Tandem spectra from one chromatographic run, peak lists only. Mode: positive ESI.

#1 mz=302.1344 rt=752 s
181.0219, 100
208.9699, 84
173.0756, 44
83.9170, 17
222.0920, 10
212.9427, 8
187.1074, 6
248.9259, 4
102.1175, 4
163.0182, 4
102.9986, 4
197.1988, 4
199.0146, 3
109.1336, 3
207.1122, 3
238.0341, 3
165.2005, 3
154.0414, 3

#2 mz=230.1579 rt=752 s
116.0197, 100
117.1331, 89
86.0554, 79
86.9814, 57
69.9236, 45
84.8870, 33
70.9859, 22
212.1254, 18
127.9412, 17
149.0347, 10
96.9909, 10
183.9901, 9
59.9008, 9
81.9797, 8
84.0540, 7
170.0519, 6
171.0441, 6
81.0005, 6

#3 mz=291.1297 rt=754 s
115.9724, 100
175.9820, 55
246.0358, 40
158.9159, 39
87.9216, 39
157.9417, 29
133.9350, 24
115.0690, 21
228.0039, 16
133.0630, 13
130.9957, 13
112.1136, 13
112.9369, 11
139.9849, 8
273.1677, 6
72.0011, 5
130.1181, 4
140.9292, 3

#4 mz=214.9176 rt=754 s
116.0095, 100
71.9783, 70
129.9413, 23
109.1001, 16
85.0972, 11
55.0541, 8
112.1524, 7
197.1228, 6
74.0174, 6
187.2409, 6
109.9764, 6
151.0905, 6
136.9657, 6
97.9485, 5
90.9609, 5
124.9153, 5
197.9494, 5
82.8937, 5

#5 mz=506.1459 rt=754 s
138.0519, 100
187.1189, 75
204.9787, 62
168.9280, 57
139.0075, 46
203.9509, 43
167.8752, 41
185.9276, 39
334.8726, 25
144.0057, 23
84.8899, 20
399.0457, 18
126.0999, 15
256.0538, 13
144.9611, 10
355.4245, 9
444.4033, 9
296.2907, 9

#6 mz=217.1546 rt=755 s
140.0638, 100
97.9385, 32
157.1600, 28
87.0538, 17
173.1221, 16
199.0881, 15
154.9601, 14
157.9294, 11
110.8546, 11
140.9293, 9
115.9560, 8
154.0420, 8
59.9690, 8
125.0947, 8
83.0908, 7
150.8077, 7
96.9985, 6
144.8433, 6

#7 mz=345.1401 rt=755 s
284.9791, 100
126.9633, 95
302.9736, 84
70.0312, 49
154.8028, 37
280.9243, 15
288.0836, 12
171.9735, 11
213.0284, 10
241.1450, 9
234.0603, 8
230.1604, 7
190.9693, 7
133.9069, 7
317.1711, 6
212.1938, 6
190.1486, 6
216.9447, 6

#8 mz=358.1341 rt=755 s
285.8315, 100
267.8490, 77
242.0522, 58
144.9878, 46
198.1452, 37
229.0371, 33
268.8917, 28
294.1931, 28
340.1244, 27
225.0039, 27
269.9938, 27
97.0461, 26
196.0339, 26
220.8824, 25
296.7903, 25
126.9901, 23
298.1133, 22
172.8743, 20

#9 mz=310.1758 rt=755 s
213.1476, 100
69.9168, 41
138.0973, 25
98.0650, 17
116.0709, 15
125.8855, 13
144.0599, 7
167.1015, 7
195.0157, 5
148.9395, 4
96.0079, 4
168.0331, 3
190.9866, 3
245.9127, 3
204.0570, 3
226.1058, 3
205.9872, 2
198.8935, 2

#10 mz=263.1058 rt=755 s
199.0523, 100
216.9348, 69
140.8561, 52
158.8826, 38
150.8715, 35
124.9832, 34
181.0482, 32
170.9683, 28
234.9044, 27
132.8883, 26
114.9103, 16
70.0111, 15
155.0490, 12
116.0029, 11
182.0282, 9
172.9570, 8
83.9652, 8
176.9176, 7

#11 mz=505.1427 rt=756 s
138.0193, 100
167.8969, 68
203.9141, 63
186.1579, 47
143.9750, 21
126.0741, 9
98.0095, 4
334.7711, 3
355.9781, 2
250.9681, 2
80.9034, 2
298.2725, 2
83.9292, 2
228.9634, 2
136.8403, 2
252.0219, 1
272.9173, 1
181.1062, 1

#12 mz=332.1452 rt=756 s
69.9523, 100
244.9639, 79
157.0779, 37
217.0389, 31
185.0024, 29
196.0049, 26
241.9885, 13
181.0195, 13
297.1284, 11
255.0451, 9
208.9695, 9
129.9899, 9
227.0434, 9
195.1436, 7
59.8896, 6
102.0058, 6
149.0078, 6
169.0527, 6

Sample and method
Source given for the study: grassland soil
Acquired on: Orbitrap Fusion
Preparation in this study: Soil extracted with water; analysed by LC-MS on an Orbitrap Fusion.
Study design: Water extract of grassland soil from a prairie biological station was analysed by LC-MS as a tutorial dataset.
Material: soil
Method: Orbitrap Fusion
Setting: prairie grassland
Extract: water
Project: Konza Prairie soil LCMS analysis
Tags: soil, metals, grassland
